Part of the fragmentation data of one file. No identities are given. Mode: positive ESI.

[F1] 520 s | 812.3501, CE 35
msms = [(656.3461, 54), (656.3383, 63), (652.3476, 29), (593.3160, 38), (593.3094, 43), (566.3552, 18), (524.1533, 22), (498.1307, 27), (478.1383, 27), (452.1614, 39), (426.1455, 24), (351.1379, 18), (340.1442, 34), (325.1597, 25), (325.1196, 17), (323.1425, 28), (314.1281, 22), (297.1271, 32), (232.1312, 33), (199.0152, 17), (172.0061, 22), (141.9951, 17), (131.9751, 17), (90.9487, 34), (84.0815, 100), (72.9379, 19), (71.9300, 18), (70.0660, 21)]

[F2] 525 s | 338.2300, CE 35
msms = [(338.2298, 100), (232.2604, 25), (217.1631, 14), (205.0115, 15), (116.0711, 52), (109.8528, 15)]

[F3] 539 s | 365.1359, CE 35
msms = [(365.1358, 100), (308.3325, 3), (301.9359, 3), (291.1317, 3), (281.8077, 3), (243.0990, 4), (234.7372, 4), (234.2683, 4), (204.7586, 3), (196.7802, 3), (158.1360, 3), (137.1108, 3), (120.9946, 3), (116.9636, 3), (109.0010, 3), (93.0530, 3), (86.9156, 3), (81.9167, 3), (79.1094, 3), (78.1018, 3), (74.0804, 4), (71.0954, 3), (71.0010, 3), (68.0956, 3), (68.0646, 3), (67.9979, 3), (65.0686, 3), (52.8959, 3)]

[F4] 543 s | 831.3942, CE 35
msms = [(831.3875, 59), (717.3979, 100), (491.8137, 52), (378.2348, 56), (357.7239, 50), (213.2225, 51), (123.9290, 60), (94.1279, 52)]

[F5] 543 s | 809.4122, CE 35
msms = [(763.4045, 15), (745.3949, 14), (727.3845, 8), (699.3901, 8), (653.4052, 21), (649.4116, 11), (603.4068, 8), (590.3736, 52), (561.3948, 60), (544.3685, 88), (495.1921, 8), (477.1833, 10), (467.1966, 16), (463.3108, 18), (451.2024, 9), (449.1859, 19), (441.2169, 35), (431.1757, 10), (423.2063, 32), (421.1921, 9), (405.1961, 38), (395.2123, 15), (377.2006, 51), (353.2021, 8), (311.1905, 100), (231.1792, 7), (146.9821, 8), (100.0762, 16)]

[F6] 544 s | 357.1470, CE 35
msms = [(357.1467, 100), (348.7515, 2), (331.6693, 2), (330.2373, 2), (306.9571, 2), (297.7130, 2), (293.6834, 2), (278.8655, 2), (269.1116, 2), (248.9323, 2), (234.7468, 3), (234.2951, 2), (234.0870, 3), (232.9255, 4), (231.2297, 5), (229.1947, 2), (216.8728, 2), (205.9248, 2), (194.2462, 2), (144.0937, 2), (78.9993, 2), (74.0761, 2), (70.9639, 2), (64.9822, 2), (64.9575, 2), (61.9365, 2), (61.9324, 2), (57.0214, 2)]

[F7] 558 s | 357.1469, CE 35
msms = [(357.1467, 100), (329.3804, 2), (326.7329, 2), (276.0581, 2), (250.8428, 3), (247.9056, 2), (236.0564, 2), (231.2949, 7), (231.2501, 3), (231.1967, 5), (230.9756, 5), (225.1759, 2), (199.2343, 2), (189.1243, 2), (156.8297, 2), (124.8538, 2), (112.0643, 2), (112.0617, 2), (112.0585, 2), (102.0327, 2), (82.0997, 2), (74.9874, 2), (73.0397, 2), (70.9774, 2), (69.0300, 2), (68.9678, 2), (64.9788, 2), (54.9885, 2)]

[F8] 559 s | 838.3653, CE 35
msms = [(738.7393, 81), (682.3555, 91), (471.0554, 82), (453.3180, 69), (452.1618, 78), (434.1483, 85), (428.4686, 71), (406.1526, 83), (325.1640, 79), (300.7593, 72), (297.3026, 76), (226.0327, 79), (196.0291, 66), (112.0682, 81), (84.0815, 100)]

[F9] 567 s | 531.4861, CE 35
msms = [(531.4860, 100), (354.3829, 10), (230.9050, 14), (199.3346, 10), (105.7389, 11), (99.2646, 11), (80.5074, 11), (70.2503, 10)]

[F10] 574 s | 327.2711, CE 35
msms = [(327.2755, 8), (327.2710, 8), (310.3089, 2), (309.2586, 2), (233.0796, 4), (233.0019, 3), (133.0856, 2), (131.0507, 2), (118.0320, 8), (113.0268, 5), (112.0614, 3), (109.0319, 4), (97.1015, 3), (95.0163, 100), (89.0602, 6), (83.0861, 2), (81.0703, 2), (79.0212, 2), (77.0060, 7), (69.0706, 2), (64.9522, 2)]

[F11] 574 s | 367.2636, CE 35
msms = [(367.2644, 100), (367.2621, 96), (353.9947, 22), (352.7974, 19), (350.1473, 20), (340.2478, 19), (322.7273, 21), (294.0717, 20), (292.9098, 19), (231.2118, 81), (218.2154, 19), (216.1651, 19), (206.8203, 21), (204.7966, 19), (193.7917, 19), (183.0052, 20), (135.8642, 19), (112.0629, 22), (112.0552, 21), (102.9978, 19), (99.9866, 20), (96.0950, 19), (78.1090, 21), (78.0297, 19), (75.1069, 20), (71.0140, 18), (64.8957, 19), (51.0613, 19)]

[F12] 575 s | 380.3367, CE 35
msms = [(371.6716, 86), (327.1971, 79), (141.1625, 81), (77.9956, 81), (71.0792, 92), (67.9556, 91), (65.0341, 100)]

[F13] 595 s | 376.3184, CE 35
msms = [(376.3185, 100), (361.1564, 3), (314.0342, 2), (247.0818, 2), (231.9225, 5), (192.8409, 2), (155.8204, 2), (128.1056, 2), (122.8539, 2), (100.0398, 2), (74.0932, 2), (73.9808, 3), (69.9537, 2), (69.9147, 2), (65.9654, 2), (63.9679, 2)]
